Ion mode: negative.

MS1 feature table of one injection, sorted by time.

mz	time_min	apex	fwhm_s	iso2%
1062.782	17.67	2.4e1	4	-
1051.817	17.68	6.3e1	9	-
1013.807	17.68	5.3e1	23	-
987.800	17.68	4.8e1	5	-
875.676	17.68	2.6e1	6	-
1039.780	17.68	2.5e1	6	-
1003.817	17.68	1.9e1	4	-
873.659	17.69	5.3e1	3	-
1078.820	17.69	5.3e1	6	-
1101.837	17.69	4.6e1	4	-
1146.853	17.69	4.1e1	7	-
982.601	17.69	3.5e1	4	-
1283.945	17.69	2.9e1	6	-
924.745	17.69	2.6e1	5	-
1028.807	17.69	2.5e1	8	-
1212.914	17.70	5.4e1	28	-
909.736	17.70	4.7e1	5	-
1109.862	17.70	4.3e1	7	-
1036.777	17.70	4.3e1	4	-
1176.889	17.70	4.0e1	4	-
787.589	17.70	3.9e1	5	-
846.627	17.70	3.2e1	4	-
963.770	17.70	3.0e1	6	-
774.582	17.70	2.3e1	6	-
1243.921	17.70	2.2e1	3	-
1240.912	17.71	4.8e1	3	-
627.450	17.71	4.8e1	12	-
1132.854	17.71	4.7e1	8	-
1090.831	17.71	4.2e1	20	-
1155.842	17.71	7.3e1	6	-
1163.862	17.71	5.2e1	6	-
995.798	17.71	4.3e1	14	-
1073.789	17.71	3.1e1	4	-
1117.866	17.72	7.4e1	11	-
903.703	17.72	5.5e1	3	-
899.687	17.72	5.4e1	6	-
1226.915	17.72	5.3e1	4	-
997.804	17.72	4.7e1	3	-
1159.871	17.72	4.3e1	12	-
199.858	17.72	4.2e1	8	-
